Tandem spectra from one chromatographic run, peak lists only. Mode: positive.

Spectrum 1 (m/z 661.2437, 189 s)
(97.0249 188) (107.0874 117) (110.0354 105) (149.0637 192) (151.0386 226) (151.0770 105) (159.0767 109) (177.0518 163) (181.0497 999) (185.0813 105) (249.1037 105) (302.1058 167) (319.1139 259) (343.1019 514) (344.0970 125) (365.1406 134) (379.1733 134) (387.2565 109) (451.1209 113) (456.2624 109) (477.0983 121) (480.0301 117) (499.1454 134) (508.2130 113) (533.6641 134) (620.0397 113) (627.8674 117) (658.8212 192)

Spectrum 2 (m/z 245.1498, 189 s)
(91.0551 190) (95.0847 159) (97.0630 101) (111.1167 174) (119.0864 112) (121.1002 589) (127.0796 97) (128.0597 132) (131.0836 101) (135.1182 240) (139.1121 647) (142.0986 97) (145.0999 294) (152.1053 97) (153.1198 108) (163.1112 472) (165.1333 108) (181.1203 286) (182.0749 97) (183.1347 159) (185.0435 97) (185.1156 163) (191.1059 132) (199.1259 97) (205.1102 108) (209.1175 232) (227.1280 999) (228.1315 163)

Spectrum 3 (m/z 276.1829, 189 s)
(94.0669 53) (95.0612 47) (97.0641 33) (107.0462 68) (131.0698 38) (133.0646 41) (138.1352 35) (139.1301 35) (147.9844 33) (149.1113 41) (150.1279 51) (151.1260 39) (162.1051 38) (167.0771 36) (176.8224 35) (183.1472 33) (203.0791 35) (219.1274 38) (221.0803 35) (227.1166 33) (232.1801 999) (233.1832 169) (253.1243 41) (258.0871 36) (259.1546 38) (261.1205 54) (262.1303 41) (265.0810 36)

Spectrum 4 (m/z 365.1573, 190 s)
(98.0697 560) (105.0326 536) (111.0431 609) (117.0713 560) (123.1220 536) (130.0610 560) (144.0799 585) (150.0305 536) (150.0656 682) (151.0771 609) (159.1194 585) (163.0816 585) (181.0501 658) (183.0932 609) (209.1479 585) (223.0062 707) (231.0984 634) (243.0974 999) (249.1383 585) (249.1603 756) (257.0399 585) (281.1445 658) (289.0779 585) (292.0912 634) (298.3396 585) (329.1728 560) (341.1449 585) (363.2204 756)

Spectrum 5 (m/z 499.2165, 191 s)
(107.0422 298) (142.0322 285) (178.0938 259) (181.0540 298) (199.0526 272) (207.0712 415) (220.1588 337) (235.1421 298) (263.1292 298) (265.0787 285) (267.0854 311) (281.1044 324) (283.1568 285) (297.1396 259) (313.1108 285) (316.1506 311) (317.1677 402) (323.0792 337) (327.0728 311) (333.1021 272) (337.1034 999) (398.1800 272) (417.6751 272) (429.1185 363) (483.2200 298) (494.2267 285) (497.1816 454) (497.2996 324)

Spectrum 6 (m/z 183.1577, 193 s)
(95.0491 56) (95.0821 47) (96.0535 54) (97.9673 59) (108.0217 56) (110.0361 59) (111.0390 52) (112.0238 61) (123.0414 49) (125.0957 47) (128.0620 54) (138.0324 45) (141.9588 47) (143.9964 45) (147.0257 45) (153.0528 273) (156.0518 47) (156.1378 999) (157.1421 400) (158.1428 49) (164.0633 49) (164.1372 56) (165.0249 47) (165.1347 47) (168.1249 52) (170.0615 59) (171.0673 49) (181.0494 717)

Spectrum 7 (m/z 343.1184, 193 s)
(103.0542 69) (105.0328 604) (106.0376 111) (107.0507 69) (131.0221 72) (134.9914 64) (137.0602 109) (140.0440 64) (145.0697 77) (150.0622 69) (153.0510 66) (155.0708 64) (155.1060 85) (163.0755 999) (164.0790 175) (181.0492 814) (182.0504 154) (183.0582 66) (195.1756 77) (199.0620 154) (209.1094 66) (211.1166 69) (230.0689 69) (263.1068 80) (265.0115 69) (285.0321 66) (325.0924 212) (326.0944 196)

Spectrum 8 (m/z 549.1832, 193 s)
(105.0331 83) (120.0816 67) (125.1335 67) (132.0894 67) (143.1221 78) (147.0812 72) (181.0478 150) (185.0843 64) (199.0623 69) (215.1370 64) (233.0773 125) (247.0807 69) (249.0537 69) (257.1005 69) (298.1097 69) (310.1380 72) (336.1759 69) (337.1062 999) (338.1072 214) (343.0970 72) (365.1367 192) (379.1221 69) (437.1758 67) (440.9715 67) (441.9574 75) (442.6599 72) (483.2815 72) (540.6577 81)

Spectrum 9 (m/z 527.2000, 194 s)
(105.0336 38) (123.0426 43) (139.0396 59) (143.0864 34) (149.0579 48) (153.0560 112) (154.0637 39) (155.0376 40) (155.0722 65) (181.0490 999) (182.0499 131) (183.0537 49) (185.0800 282) (186.0822 48) (199.0592 117) (200.0652 40) (207.0712 33) (207.0986 72) (207.1599 33) (318.0724 35) (319.1240 34) (325.0872 125) (330.2343 34) (343.1010 236) (344.1052 64) (365.1368 72) (404.7248 37) (525.2525 45)

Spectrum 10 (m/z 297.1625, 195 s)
(131.0478 143) (132.0619 140) (147.1124 164) (152.0623 147) (178.0752 174) (181.0991 99) (189.0678 153) (191.0844 119) (194.0747 201) (194.1221 143) (197.0565 153) (202.0744 184) (211.0723 143) (213.0914 140) (215.1864 95) (219.2098 92) (223.0757 225) (237.0881 419) (247.0950 167) (249.0364 133) (251.1087 102) (257.2498 119) (258.2509 164) (261.1267 119) (273.0684 109) (279.1390 999) (280.1432 119) (295.1532 123)

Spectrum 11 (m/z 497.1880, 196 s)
(95.0141 31) (110.0370 31) (123.0450 49) (125.0609 97) (151.0387 999) (152.0442 113) (153.0537 71) (161.0641 33) (169.0493 217) (170.0532 33) (184.0695 42) (185.0794 228) (186.0869 53) (227.0888 41) (275.0936 51) (279.1334 33) (291.1505 31) (294.1045 38) (295.0813 230) (296.0904 42) (313.0917 228) (337.1019 48)

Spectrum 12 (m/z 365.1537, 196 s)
(83.9267 435) (95.0471 435) (105.0315 354) (116.0301 371) (127.0693 354) (137.0925 371) (153.0878 338) (154.1178 338) (165.0860 403) (171.0611 354) (183.1053 419) (195.0974 628) (219.0596 387) (241.1129 371) (243.1021 500) (249.0440 387) (249.0848 451) (252.2044 451) (257.1035 371) (272.0704 403) (289.1893 371) (300.1625 354) (309.1696 516) (326.2368 483) (331.1875 548) (349.2498 387) (357.9465 354) (363.1775 999)

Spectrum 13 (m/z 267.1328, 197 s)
(103.0501 223) (109.0968 243) (127.0738 214) (137.0576 194) (140.9466 233) (145.0960 243) (147.1138 214) (161.0995 214) (171.1171 204) (178.0805 272) (182.9963 272) (183.1039 214) (191.1041 582) (193.0838 204) (203.1356 214) (213.1292 223) (226.0870 233) (227.0317 233) (229.0716 204) (231.1311 214) (233.0825 223) (239.0673 223) (245.0436 369) (246.0440 233) (247.0811 243) (249.1476 214) (263.0712 214) (265.1388 999)

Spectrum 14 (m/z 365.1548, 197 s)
(105.0295 428) (108.0919 530) (110.1085 469) (115.0129 428) (121.0633 428) (135.0815 428) (139.0668 530) (165.0248 489) (165.0810 428) (167.1054 530) (169.0181 530) (170.0640 510) (173.0512 510) (183.1039 469) (189.1066 448) (195.0966 999) (211.1252 469) (216.1546 489) (251.1235 571) (251.2077 448) (258.0514 489) (291.1602 917) (307.1512 530) (309.1694 673) (317.1780 448) (326.2317 448) (341.1008 469) (363.1762 795)

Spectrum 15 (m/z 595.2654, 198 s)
(109.0698 116) (151.0378 999) (152.0423 167) (169.0476 155) (173.1270 70) (217.1193 75) (247.1304 75) (247.9250 78) (251.1585 298) (252.1708 82) (265.1418 550) (266.1476 150) (283.1459 95) (291.0788 82) (295.0799 99) (313.0907 429) (325.1625 102) (349.1928 80) (365.1335 196) (366.1325 129) (368.2138 85) (386.1890 92) (390.2438 80) (393.2150 73) (477.6934 73) (577.2300 75) (593.3155 99) (595.2698 85)

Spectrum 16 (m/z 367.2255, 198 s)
(165.0801 32) (175.0737 35) (251.1229 134) (252.1260 106) (275.1224 36) (291.1581 35) (309.1649 118) (310.1729 42) (331.1934 34) (347.1878 58) (349.1962 46) (351.1810 32) (351.2444 31) (365.1360 999) (365.1899 76)

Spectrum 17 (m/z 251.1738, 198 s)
(99.0447 552) (120.0830 552) (159.0140 736) (173.0537 500) (174.0963 552) (175.1158 578) (179.0118 578) (179.0742 631) (190.0839 552) (198.1198 605) (203.0422 552) (218.1923 552) (223.1367 631) (242.7644 683) (249.1251 473) (249.1552 999)

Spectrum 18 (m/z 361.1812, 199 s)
(78.0020 51) (105.0334 462) (123.0462 69) (129.0710 76) (134.1033 54) (151.0763 60) (163.0754 999) (164.0779 167) (166.0750 67) (167.0689 62) (179.0750 56) (181.0854 127) (182.0882 92) (189.0932 112) (194.0746 67) (225.0566 49) (251.1991 74) (262.1001 53) (285.1131 207) (310.2078 53) (311.1268 51) (315.1203 96) (317.1378 51) (318.1407 56) (326.2299 103) (327.2166 100) (328.2157 91) (334.6898 49)

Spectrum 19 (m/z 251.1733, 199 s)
(105.0723 552) (107.0874 526) (110.0667 683) (125.0578 710) (129.0764 605) (131.0902 605) (144.0440 578) (149.1039 736) (151.1235 631) (151.9949 763) (158.0251 605) (158.9964 683) (161.0514 710) (163.1095 605) (167.1027 789) (177.0842 999) (197.1213 631) (204.1701 578) (207.1369 605) (215.0493 552) (217.0401 552) (221.0979 552) (222.1072 578) (223.1010 710) (233.1400 763) (238.0352 736) (245.1340 552) (247.0798 657)

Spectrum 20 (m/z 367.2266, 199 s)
(123.0403 40) (141.0930 36) (182.0882 30) (225.1073 30) (251.1264 166) (252.1286 61) (265.1340 35) (291.1581 36) (293.1380 31) (309.1664 47) (317.1664 31) (347.1720 49) (365.1358 999) (365.1954 38)

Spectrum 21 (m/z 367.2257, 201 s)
(216.1120 33) (240.0982 31) (251.1249 254) (252.1313 67) (265.1371 31) (293.1363 45) (303.1879 30) (309.1666 90) (365.1354 999) (365.1931 122)

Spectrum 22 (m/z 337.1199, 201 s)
(100.9895 164) (103.0582 152) (104.9969 123) (123.0756 140) (149.0578 123) (161.0969 123) (162.0649 123) (167.1024 123) (191.1463 134) (193.1169 123) (195.0622 123) (211.0791 123) (219.1382 158) (220.0172 140) (221.0743 134) (222.0658 123) (223.1041 129) (237.1190 129) (255.0862 140) (255.1211 129) (261.7666 129) (317.0851 169) (319.1562 146) (320.1872 129) (322.1435 140) (323.1400 129) (331.0838 129) (335.1800 999)

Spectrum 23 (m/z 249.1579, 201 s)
(100.0466 500) (109.1009 608) (111.1164 413) (145.1055 413) (147.1196 913) (151.0697 630) (160.0476 435) (162.0700 478) (163.0866 478) (173.0565 413) (174.0675 456) (177.0488 999) (179.1062 565) (183.0716 435) (191.0968 435) (198.0919 521) (199.0698 456) (204.0720 543) (205.0959 500) (215.0624 630) (215.1462 586) (216.1617 456) (219.0332 435) (221.1186 500) (229.0414 478) (229.1106 500) (230.1109 500) (247.1347 695)

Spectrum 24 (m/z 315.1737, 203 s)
(91.0530 56) (104.0577 46) (105.0341 295) (149.0593 999) (150.0613 161) (151.0698 75) (189.1155 52) (192.0739 56) (195.0949 54) (197.0383 56) (211.0746 90) (212.0703 65) (220.0910 50) (223.0715 50) (225.0885 115) (226.0930 50) (231.1014 48) (241.0863 50) (244.0644 50) (247.1712 69) (253.1148 71) (279.1367 426) (280.1450 104) (281.1389 63) (296.1525 52) (297.1199 65) (297.1491 113) (313.1983 77)

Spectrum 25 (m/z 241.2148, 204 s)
(93.0725 210) (113.0278 250) (123.0470 250) (124.1191 250) (125.0934 210) (135.1231 260) (141.1238 310) (153.0915 220) (154.1187 290) (157.0470 230) (163.0778 420) (165.0810 210) (166.1277 210) (173.0493 210) (186.0728 280) (198.1535 220) (201.1118 230) (206.0739 250) (207.1403 360) (208.1427 280) (219.0529 310) (220.0881 230) (223.1346 270) (223.2022 559) (225.1075 379) (235.1056 280) (239.0881 999) (239.1213 240)

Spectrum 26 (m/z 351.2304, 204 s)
(95.0840 521) (108.0216 456) (128.9794 521) (129.0675 521) (133.0922 543) (141.0907 456) (153.0903 565) (165.0887 543) (171.1393 456) (172.1083 434) (173.0486 500) (187.1131 478) (191.0590 825) (193.0839 478) (194.0854 521) (201.1231 521) (204.1233 434) (219.0863 608) (235.0915 999) (240.1723 608) (253.1496 695) (254.0901 456) (269.1236 478) (289.1456 500) (301.1384 500) (307.1421 978) (333.2127 478) (349.1562 673)

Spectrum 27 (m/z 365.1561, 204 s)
(137.1019 477) (157.0918 613) (160.9910 817) (162.0954 477) (162.8811 590) (163.0740 636) (167.0695 500) (168.1094 500) (180.0575 636) (181.0648 658) (205.1188 477) (207.1142 522) (213.0422 500) (213.1003 477) (217.1364 704) (226.1080 817) (240.0891 500) (251.1447 477) (253.0911 817) (265.1555 477) (268.0612 477) (269.1953 545) (290.1032 567) (292.0980 477) (296.0807 567) (305.1821 500) (308.0894 658) (363.1756 999)

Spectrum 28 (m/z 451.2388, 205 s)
(101.0605 69) (111.0436 137) (113.0604 65) (127.0761 63) (129.0539 70) (155.0699 254) (156.0765 38) (173.0811 450) (217.1072 999) (218.1092 153) (235.1197 60) (261.1317 173) (262.1371 45) (323.1722 110) (324.1705 32) (327.1441 113) (345.1532 174) (389.1805 107) (415.2406 38) (433.2062 759) (434.2082 214) (435.2196 53) (449.2481 54)

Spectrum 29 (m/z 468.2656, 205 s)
(101.0589 42) (111.0439 205) (119.0047 41) (124.0459 38) (127.0760 121) (155.0699 304) (173.0804 323) (174.0834 42) (199.1018 42) (217.1059 999) (218.1102 60) (219.1115 60) (235.1172 143) (236.1293 42) (261.1333 151) (265.1403 58) (323.1697 172) (324.1754 39) (327.1424 49) (345.1523 161) (389.1795 201) (390.1949 65) (433.2068 859) (434.2058 188) (435.2079 68) (451.2121 151) (453.2206 42) (465.2371 41)

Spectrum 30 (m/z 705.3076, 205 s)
(97.0288 47) (110.0355 49) (123.0838 49) (154.0957 50) (163.0724 61) (177.0922 96) (181.0497 999) (182.0554 80) (199.0591 110) (219.1008 56) (221.1163 59) (241.0698 49) (250.1149 52) (267.1439 49) (291.1608 61) (343.1009 301) (345.8730 50) (365.1371 221) (366.1447 66) (367.2112 49) (369.1685 56) (499.2759 52) (513.2956 52) (567.9998 50) (598.1544 54) (608.3417 52) (620.3569 61) (647.3732 49)

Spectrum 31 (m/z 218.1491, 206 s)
(101.0593 102) (105.0295 30) (111.0444 174) (117.0541 30) (129.0553 257) (130.0569 33) (137.0622 33) (137.0981 57) (154.9063 32) (155.0710 35) (160.9909 32) (161.0490 35) (161.1272 35) (171.1132 35) (173.0769 86) (178.0672 33) (183.1013 109) (184.1061 32) (196.0849 39) (199.0950 30) (201.1123 999) (202.1182 114) (205.0845 36) (210.0748 35) (212.0652 30)

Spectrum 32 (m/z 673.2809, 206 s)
(107.0476 35) (110.0379 48) (129.0691 44) (140.0457 102) (151.0331 47) (153.0543 107) (155.0686 39) (163.0760 36) (174.0046 32) (181.0499 999) (182.0524 185) (199.0596 116) (241.0702 38) (313.0892 131) (314.1471 33) (325.0853 62) (331.1531 104) (343.1004 340) (343.1512 64) (344.1031 40) (345.1182 37) (365.1428 34) (439.1775 38) (512.1976 33) (555.9940 32) (618.5109 32) (620.2181 32) (638.2411 32)

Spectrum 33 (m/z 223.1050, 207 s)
(91.0559 521) (106.0386 521) (107.0505 543) (109.0289 933) (127.0738 695) (131.0880 565) (133.1030 999) (133.9538 543) (135.0792 608) (137.0623 890) (141.0623 565) (151.1125 999) (155.1118 543) (160.9885 803) (163.1096 521) (179.1066 803) (185.1139 521) (192.0739 608) (192.0932 565) (195.0894 651) (197.0634 673) (200.9708 999) (201.0780 608) (202.1084 521) (203.0308 586) (204.0892 521) (210.1066 543) (221.0360 912)

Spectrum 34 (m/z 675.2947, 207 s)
(129.0742 39) (135.0780 44) (137.0602 112) (151.0393 999) (151.0747 66) (152.0415 88) (163.0762 51) (169.0472 125) (175.0783 47) (177.0910 39) (181.0494 139) (182.0515 50) (199.0576 46) (203.1071 59) (263.1067 40) (295.0837 46) (299.1232 42) (313.0913 576) (314.0938 124) (327.1594 91) (331.1517 66) (335.1826 37) (337.1062 77) (343.1041 42) (345.1667 94) (365.1376 69) (365.2174 38) (366.1338 50)

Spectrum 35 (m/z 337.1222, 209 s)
(107.0505 295) (107.0854 338) (111.0704 324) (141.0907 324) (145.0098 324) (150.0646 324) (151.0771 309) (167.0669 309) (191.1052 338) (217.0573 309) (221.1572 492) (223.8116 309) (227.1137 464) (227.1556 281) (230.1593 281) (251.2424 281) (253.9507 324) (259.1386 309) (271.1039 309) (272.1526 295) (301.1453 281) (301.2005 295) (315.0421 281) (317.1738 281) (319.1509 281) (319.1954 577) (335.1810 999) (335.2286 338)

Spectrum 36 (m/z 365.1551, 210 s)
(95.0452 393) (98.0243 442) (134.1010 377) (136.0677 360) (159.1143 377) (179.0077 393) (195.0976 360) (196.9768 360) (201.1174 409) (209.1083 409) (216.0798 409) (217.1392 459) (222.0895 409) (235.0536 508) (243.1000 917) (243.1674 426) (249.1445 360) (253.1400 377) (258.0992 360) (270.1388 393) (293.2033 540) (306.8515 393) (333.1347 409) (333.7048 393) (346.1207 459) (359.0911 426) (363.0014 393) (363.1781 999)

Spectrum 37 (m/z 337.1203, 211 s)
(94.0688 186) (120.0808 225) (133.0830 170) (135.0653 225) (139.0668 178) (151.0820 248) (165.0350 170) (177.1319 209) (192.0987 186) (193.0368 170) (199.1483 209) (219.1185 170) (220.0555 170) (223.0935 194) (228.0915 186) (229.0708 186) (230.0717 170) (237.1190 170) (238.1396 170) (243.0930 178) (265.0928 225) (289.1343 178) (319.1228 170) (321.0345 217) (321.1699 170) (321.2162 186) (329.1979 178) (335.1815 999)

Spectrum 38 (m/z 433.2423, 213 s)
(107.0500 409) (108.0526 107) (131.0493 334) (133.0666 114) (135.0779 81) (144.0561 86) (147.0791 111) (159.0763 86) (173.0971 91) (185.0922 70) (187.1119 314) (188.1127 104) (189.1260 132) (197.0950 65) (203.0692 93) (213.1275 135) (225.0944 98) (245.1368 81) (283.1738 70) (307.1685 999) (308.1709 281) (343.1692 74) (344.1654 74) (349.1787 237) (350.1835 149) (361.1803 209) (362.1840 98) (379.1859 107)

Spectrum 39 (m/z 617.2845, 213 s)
(95.0510 393) (145.0506 377) (148.0933 377) (166.0097 377) (199.0166 393) (201.0047 606) (224.0913 377) (231.1196 426) (252.9504 459) (258.1313 491) (260.0164 393) (267.1635 426) (283.1686 540) (341.2258 508) (351.2031 459) (358.2026 393) (365.1458 459) (413.7469 410) (473.8123 393) (487.5484 459) (488.0885 491) (494.2402 393) (509.0789 491) (586.0107 410) (602.6809 410) (614.2464 557) (614.7455 999) (615.7501 393)

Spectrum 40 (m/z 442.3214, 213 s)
(103.0758 999) (107.0813 164) (124.9934 171) (129.0891 500) (133.0855 247) (135.0792 158) (140.0793 145) (147.1013 480) (173.1129 284) (177.1113 278) (191.1294 202) (211.1484 145) (221.1380 209) (227.1736 171) (233.0750 240) (249.1478 152) (279.1784 247) (317.1121 177) (322.1258 152) (323.2061 164) (334.1010 152) (341.1266 171) (349.1781 240) (353.1590 164) (375.1756 158) (409.2134 209) (417.7566 177) (425.2720 367)

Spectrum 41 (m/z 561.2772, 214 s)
(110.0724 571) (163.0995 595) (167.0669 618) (177.1240 547) (182.0991 571) (187.0044 547) (189.1203 642) (197.0747 690) (198.0724 571) (209.0873 547) (237.1130 571) (238.0478 618) (247.1641 618) (321.1310 666) (327.1342 571) (337.1068 999) (345.2005 595) (348.1845 571) (349.2088 713) (350.2226 713) (365.1357 832) (372.1661 595) (405.2411 618) (412.2479 571) (435.1992 975) (474.2799 642) (496.9050 595) (546.3123 595)

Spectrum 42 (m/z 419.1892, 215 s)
(117.0699 167) (127.0531 73) (129.0669 99) (145.0641 258) (155.0610 96) (167.0712 209) (173.0601 376) (187.0746 90) (190.0644 305) (191.0650 85) (202.0640 68) (205.0853 999) (206.0916 130) (217.0861 431) (218.0839 74) (235.0960 408) (236.1003 84) (247.0940 144) (265.1064 246) (266.1131 142) (315.0837 91) (330.1111 212) (331.1117 116) (351.1241 124) (371.1467 91) (383.1472 190) (401.1557 150) (402.1521 77)

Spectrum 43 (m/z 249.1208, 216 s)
(119.0199 787) (123.1154 605) (133.9998 636) (151.1114 999) (167.0926 636) (194.0327 848) (210.1614 575) (210.8625 636) (212.1030 727) (218.1073 818) (219.0875 515) (228.0466 575) (233.1767 666)

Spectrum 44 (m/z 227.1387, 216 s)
(95.0842 69) (103.0562 69) (107.0834 106) (108.0869 103) (115.0535 69) (121.0608 66) (121.1035 146) (125.0579 123) (130.0737 74) (135.1178 283) (136.1165 71) (145.1007 103) (146.1053 77) (149.0589 360) (151.1138 69) (162.9979 111) (163.1119 999) (164.1137 94) (167.1440 109) (170.9962 69) (181.1221 548) (186.9519 160) (191.1024 71) (191.1504 89) (207.1399 71) (209.1164 757) (210.1226 109) (225.1134 69)

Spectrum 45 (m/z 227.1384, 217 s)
(91.0616 77) (95.0491 68) (95.0855 152) (97.0288 68) (102.8585 77) (103.0538 99) (105.0308 71) (107.0491 118) (108.0831 77) (109.1022 118) (115.8975 74) (117.0627 71) (119.0880 186) (135.1179 272) (136.1203 152) (141.0718 77) (145.1037 272) (149.0592 260) (154.0933 84) (163.1119 999) (164.1116 84) (173.1039 74) (181.1232 223) (185.0788 84) (197.0774 93) (209.0872 71) (209.1165 869) (210.1180 111)

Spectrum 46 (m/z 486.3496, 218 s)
(103.0741 661) (129.0922 441) (131.1085 647) (133.0853 867) (137.0586 411) (138.0464 352) (141.1135 602) (147.1033 999) (173.1271 441) (207.1399 411) (209.1106 367) (221.0553 352) (223.1220 352) (226.0751 352) (252.0941 352) (252.1193 367) (261.1091 764) (295.0551 338) (296.0978 352) (302.1675 397) (370.1817 382) (384.1055 367) (397.1086 338) (407.1646 397) (444.0959 500) (449.2964 426) (452.1903 352) (469.2911 852)

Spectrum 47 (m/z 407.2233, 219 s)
(103.0764 368) (110.0689 198) (112.0512 207) (123.0448 198) (130.1019 236) (133.0807 198) (143.1102 217) (147.1101 207) (148.0884 226) (163.0738 198) (184.1170 236) (195.1005 217) (219.0774 207) (228.1306 226) (251.1245 368) (271.2611 217) (309.1653 198) (311.1472 226) (315.1197 198) (316.0274 217) (326.1208 217) (333.2075 217) (336.1576 207) (369.1205 264) (391.1894 292) (391.2936 207) (405.1863 368) (405.2429 999)

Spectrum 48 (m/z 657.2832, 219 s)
(107.0518 61) (125.0611 59) (133.0621 100) (149.0590 43) (153.0559 46) (157.0609 49) (177.1081 45) (181.0220 43) (181.0494 999) (199.0604 91) (201.0879 58) (203.1005 58) (241.0627 58) (283.0800 46) (315.1560 70) (321.1469 131) (325.0847 43) (339.1624 112) (343.1024 355) (344.1057 74) (357.1703 43) (363.1578 71) (369.8948 51) (393.7399 43) (405.1609 48) (416.9198 45) (452.2621 59) (655.3770 52)

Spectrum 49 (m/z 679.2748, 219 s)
(130.0747 69) (133.0661 82) (173.1349 69) (243.1427 77) (248.1413 95) (262.1690 77) (265.1555 74) (269.1660 85) (296.1799 74) (321.2021 80) (337.1036 334) (337.2018 80) (338.1111 177) (348.7003 69) (363.1809 80) (365.1365 999) (366.1378 218) (367.1436 113) (367.2056 144) (369.1915 72) (412.7323 77) (442.2165 72) (468.2824 80) (478.4111 82) (480.2831 74) (487.7810 77) (596.0507 87) (655.3405 74)

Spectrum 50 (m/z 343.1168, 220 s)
(94.0746 56) (105.0331 645) (107.0916 58) (123.0139 53) (123.0448 93) (135.0803 98) (154.0957 85) (155.0995 51) (162.9699 51) (163.0754 999) (164.0800 167) (165.0869 53) (181.0480 102) (188.8743 53) (191.1024 51) (201.0047 56) (211.1426 60) (219.1392 51) (221.1497 51) (247.0744 65) (269.1627 51) (277.1382 51) (282.0855 51) (288.1963 51) (291.2029 62) (293.2124 73) (311.2173 122) (341.1706 56)

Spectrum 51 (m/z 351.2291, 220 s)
(123.0401 132) (146.1038 126) (153.0288 132) (153.0953 110) (163.0842 132) (165.0913 115) (177.0473 110) (191.1025 115) (199.1429 148) (201.0809 115) (203.0651 115) (215.1049 121) (215.1866 121) (221.1158 148) (225.1314 115) (228.0406 148) (228.1067 159) (234.1797 121) (253.1655 126) (263.1745 159) (265.1847 121) (278.2217 115) (300.1765 121) (316.1972 126) (317.2128 181) (340.6641 132) (349.1654 412) (349.1993 999)

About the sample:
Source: Homo sapiens
MS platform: maXis
Preparation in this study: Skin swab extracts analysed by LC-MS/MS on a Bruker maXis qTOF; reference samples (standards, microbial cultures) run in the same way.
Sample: material: skin swab
Data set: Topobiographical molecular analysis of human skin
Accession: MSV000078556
